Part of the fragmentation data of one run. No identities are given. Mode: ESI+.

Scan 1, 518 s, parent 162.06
mz:87.8721 ab:75
mz:89.9437 ab:88
mz:106.0213 ab:30
mz:118.9679 ab:345
mz:119.9020 ab:999
mz:126.0493 ab:57
mz:133.9737 ab:120
mz:144.0562 ab:110
mz:162.0566 ab:717

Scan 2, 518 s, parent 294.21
mz:128.0426 ab:56
mz:232.1221 ab:48
mz:234.1473 ab:54
mz:248.1408 ab:159
mz:249.1427 ab:45
mz:250.2170 ab:738
mz:258.0580 ab:87
mz:259.1688 ab:39
mz:262.1048 ab:88
mz:266.0717 ab:76
mz:275.3156 ab:40
mz:276.0955 ab:999
mz:277.0680 ab:148
mz:284.8772 ab:36

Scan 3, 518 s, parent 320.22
mz:180.0491 ab:115
mz:190.2057 ab:43
mz:221.0021 ab:41
mz:258.2172 ab:60
mz:260.0752 ab:74
mz:274.1148 ab:226
mz:275.1072 ab:72
mz:276.0694 ab:137
mz:284.2226 ab:89
mz:285.1971 ab:69
mz:288.0677 ab:44
mz:291.9792 ab:79
mz:302.1466 ab:999
mz:303.0867 ab:168

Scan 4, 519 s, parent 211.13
mz:94.9994 ab:238
mz:98.8511 ab:112
mz:108.9373 ab:211
mz:132.9893 ab:74
mz:151.0313 ab:572
mz:153.0486 ab:762
mz:165.0072 ab:105
mz:169.0502 ab:280
mz:174.9057 ab:314
mz:178.9841 ab:98
mz:183.1938 ab:110
mz:193.0377 ab:999
mz:194.0959 ab:92
mz:202.1837 ab:88

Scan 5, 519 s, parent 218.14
mz:116.0162 ab:36
mz:156.0216 ab:999
mz:167.8604 ab:47
mz:172.0278 ab:35
mz:174.1244 ab:954
mz:176.0568 ab:38
mz:190.1593 ab:36
mz:200.0457 ab:74

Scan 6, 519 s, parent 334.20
mz:234.1850 ab:54
mz:248.1565 ab:32
mz:260.2343 ab:51
mz:270.2253 ab:45
mz:272.1234 ab:34
mz:274.1717 ab:129
mz:288.1470 ab:152
mz:290.1747 ab:113
mz:298.1175 ab:77
mz:299.1615 ab:33
mz:306.1646 ab:41
mz:316.1510 ab:999
mz:317.1134 ab:225
mz:324.9238 ab:45

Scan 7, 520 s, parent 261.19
mz:156.0850 ab:999
mz:157.0451 ab:539
mz:218.0438 ab:340
mz:219.1033 ab:247
mz:243.0740 ab:46

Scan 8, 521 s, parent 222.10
mz:87.9177 ab:172
mz:97.9687 ab:87
mz:101.9129 ab:46
mz:115.9742 ab:220
mz:129.9139 ab:327
mz:144.0124 ab:68
mz:147.9740 ab:893
mz:161.9809 ab:61
mz:176.1324 ab:61
mz:178.1529 ab:42
mz:180.0061 ab:82
mz:194.1514 ab:40
mz:203.0723 ab:83
mz:203.9981 ab:999

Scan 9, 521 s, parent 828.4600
mz:411.1212 ab:233
mz:412.1859 ab:184
mz:413.1505 ab:133
mz:606.1820 ab:36
mz:607.1786 ab:57
mz:615.2877 ab:142
mz:616.2705 ab:142
mz:623.2495 ab:178
mz:624.3250 ab:585
mz:625.2418 ab:999
mz:792.1547 ab:66
mz:810.1891 ab:276
mz:811.2048 ab:56
mz:819.0394 ab:30

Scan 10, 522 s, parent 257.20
mz:83.9144 ab:114
mz:113.9932 ab:57
mz:144.0751 ab:46
mz:156.0481 ab:999
mz:180.1343 ab:45
mz:197.1287 ab:227
mz:198.1017 ab:809
mz:212.9913 ab:55
mz:214.9433 ab:32
mz:229.1523 ab:34
mz:239.1259 ab:622
mz:240.1680 ab:55
mz:243.1685 ab:51

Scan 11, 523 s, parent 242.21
mz:98.0363 ab:68
mz:104.9444 ab:205
mz:108.9290 ab:206
mz:116.0099 ab:81
mz:134.0546 ab:835
mz:172.0535 ab:36
mz:196.0780 ab:325
mz:198.0612 ab:253
mz:200.0523 ab:37
mz:210.1347 ab:73
mz:214.1136 ab:87
mz:224.0297 ab:999
mz:225.0585 ab:151
mz:233.7530 ab:37

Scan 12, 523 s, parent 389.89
mz:327.1028 ab:30
mz:328.1337 ab:44
mz:330.2209 ab:45
mz:343.0598 ab:34
mz:344.2411 ab:78
mz:345.2096 ab:57
mz:346.1185 ab:85
mz:353.2746 ab:33
mz:354.2288 ab:37
mz:371.1576 ab:188
mz:372.1494 ab:358
mz:372.8636 ab:999

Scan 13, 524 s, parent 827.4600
mz:393.2155 ab:35
mz:411.1848 ab:368
mz:412.1212 ab:238
mz:605.2641 ab:40
mz:606.3112 ab:55
mz:614.1728 ab:141
mz:615.2366 ab:162
mz:623.2332 ab:826
mz:624.2247 ab:999

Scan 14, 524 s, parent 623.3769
mz:213.0778 ab:419
mz:393.1707 ab:114
mz:411.1405 ab:999
mz:508.3960 ab:35
mz:519.3972 ab:45
mz:561.1469 ab:66
mz:577.2084 ab:43
mz:579.2642 ab:136
mz:587.1766 ab:96
mz:605.1425 ab:954
mz:606.2377 ab:231
mz:613.7238 ab:103
mz:614.7381 ab:69

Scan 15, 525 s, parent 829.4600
mz:412.2250 ab:400
mz:413.3127 ab:525
mz:615.2320 ab:193
mz:616.2203 ab:205
mz:617.1707 ab:158
mz:624.3385 ab:540
mz:625.1614 ab:721
mz:626.2510 ab:999
mz:775.3057 ab:225
mz:785.3001 ab:386
mz:793.2806 ab:331
mz:794.1177 ab:190
mz:798.5497 ab:149
mz:811.1012 ab:895

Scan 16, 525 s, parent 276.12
mz:160.0978 ab:63
mz:176.0680 ab:94
mz:189.1885 ab:63
mz:202.0945 ab:68
mz:216.0728 ab:87
mz:220.0494 ab:125
mz:230.1421 ab:259
mz:231.1201 ab:59
mz:232.2133 ab:184
mz:234.0993 ab:76
mz:248.2645 ab:83
mz:257.2118 ab:99
mz:258.0648 ab:999
mz:259.0028 ab:113

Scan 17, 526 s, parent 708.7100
mz:564.0640 ab:55
mz:628.1082 ab:104
mz:630.8820 ab:57
mz:645.0849 ab:71
mz:647.1503 ab:73
mz:664.1656 ab:208
mz:665.1511 ab:198
mz:672.2646 ab:167
mz:673.0076 ab:122
mz:676.0451 ab:95
mz:677.2767 ab:73
mz:690.0645 ab:999
mz:691.0848 ab:580
mz:699.5116 ab:158

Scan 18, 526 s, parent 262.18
mz:146.1725 ab:76
mz:156.0638 ab:134
mz:157.1321 ab:112
mz:158.0862 ab:180
mz:188.1044 ab:102
mz:202.1847 ab:74
mz:206.1013 ab:74
mz:216.1053 ab:264
mz:218.1418 ab:151
mz:219.0067 ab:69
mz:220.1285 ab:199
mz:234.1503 ab:108
mz:244.1016 ab:999
mz:245.0748 ab:185

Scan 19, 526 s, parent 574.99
mz:469.8875 ab:57
mz:515.8026 ab:999
mz:521.1004 ab:78
mz:528.9899 ab:82
mz:530.3066 ab:102
mz:531.0373 ab:188
mz:538.1917 ab:122
mz:539.0609 ab:173
mz:539.9814 ab:64
mz:556.0769 ab:571
mz:557.0677 ab:776
mz:558.0773 ab:95
mz:565.6774 ab:130
mz:566.4213 ab:58

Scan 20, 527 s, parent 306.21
mz:171.0909 ab:80
mz:189.0977 ab:331
mz:206.9899 ab:91
mz:232.2137 ab:195
mz:246.2254 ab:167
mz:248.2205 ab:63
mz:260.1348 ab:189
mz:261.0851 ab:63
mz:262.1344 ab:167
mz:263.0756 ab:69
mz:270.1941 ab:69
mz:287.2446 ab:192
mz:288.1065 ab:999
mz:288.9956 ab:270

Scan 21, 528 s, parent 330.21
mz:268.1128 ab:35
mz:270.0475 ab:60
mz:284.1274 ab:46
mz:286.2032 ab:53
mz:294.2083 ab:41
mz:302.1437 ab:44
mz:312.1412 ab:999
mz:313.0788 ab:123
mz:320.8125 ab:32

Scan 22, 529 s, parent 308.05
mz:97.9352 ab:292
mz:125.9247 ab:438
mz:180.0304 ab:198
mz:190.1017 ab:166
mz:247.1881 ab:184
mz:248.1164 ab:510
mz:261.2256 ab:138
mz:262.1257 ab:198
mz:263.1320 ab:130
mz:264.1315 ab:129
mz:272.1225 ab:144
mz:289.1197 ab:705
mz:290.1322 ab:999
mz:291.0897 ab:113

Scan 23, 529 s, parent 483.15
mz:419.1591 ab:48
mz:421.1459 ab:75
mz:429.1416 ab:67
mz:437.0282 ab:137
mz:438.2144 ab:113
mz:439.0418 ab:134
mz:446.0967 ab:117
mz:447.2149 ab:229
mz:448.0369 ab:53
mz:451.3033 ab:58
mz:464.1202 ab:662
mz:465.0743 ab:999
mz:466.0594 ab:248
mz:473.1604 ab:69

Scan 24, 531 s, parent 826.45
mz:411.1925 ab:490
mz:468.2258 ab:109
mz:605.2421 ab:87
mz:606.7821 ab:77
mz:614.1289 ab:247
mz:623.0672 ab:999
mz:662.8618 ab:81
mz:775.9550 ab:74
mz:782.1795 ab:183
mz:790.0455 ab:251
mz:790.7288 ab:208
mz:807.9691 ab:685
mz:808.4791 ab:390
mz:809.0119 ab:125

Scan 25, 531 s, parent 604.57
mz:542.0428 ab:64
mz:543.0549 ab:97
mz:544.2189 ab:92
mz:550.9368 ab:98
mz:559.2426 ab:93
mz:560.2087 ab:184
mz:567.9061 ab:196
mz:568.5871 ab:73
mz:569.1066 ab:163
mz:577.0996 ab:73
mz:586.0302 ab:999
mz:587.1097 ab:912
mz:588.1473 ab:104
mz:594.9326 ab:84

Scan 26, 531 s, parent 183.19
mz:100.9092 ab:999
mz:122.9883 ab:33
mz:137.0321 ab:37
mz:141.9196 ab:93
mz:164.9967 ab:297

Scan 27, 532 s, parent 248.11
mz:229.1031 ab:999
mz:230.0978 ab:796
mz:248.1138 ab:106

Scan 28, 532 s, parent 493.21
mz:229.0392 ab:322
mz:247.1133 ab:999
mz:431.2761 ab:33
mz:447.1312 ab:55
mz:449.1850 ab:70
mz:457.2127 ab:61
mz:458.1564 ab:42
mz:475.1264 ab:530
mz:476.0674 ab:105
mz:484.2295 ab:33

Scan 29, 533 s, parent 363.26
mz:148.0661 ab:101
mz:150.1611 ab:64
mz:246.2265 ab:151
mz:264.1588 ab:230
mz:317.0550 ab:113
mz:318.1400 ab:94
mz:319.1487 ab:133
mz:320.1751 ab:79
mz:327.1500 ab:94
mz:328.0959 ab:147
mz:345.2230 ab:999
mz:346.2115 ab:632
mz:347.2431 ab:75
mz:353.8013 ab:84

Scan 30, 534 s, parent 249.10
mz:229.0943 ab:31
mz:230.0367 ab:104
mz:231.0481 ab:999

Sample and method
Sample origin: Spheciospongia vesparium
MS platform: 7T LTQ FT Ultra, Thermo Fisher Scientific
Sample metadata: treatment: exhalent seawater; setting: near-shore hard bottom reef; method: reverse phase LC, positive ESI, FT-ICR; material: seawater dissolved organic matter extract
Data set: MetaboLights MTBLS281 - GNPS Sponge exhalent seawater contains a unique chemical profile of dissolved organic matter
Repository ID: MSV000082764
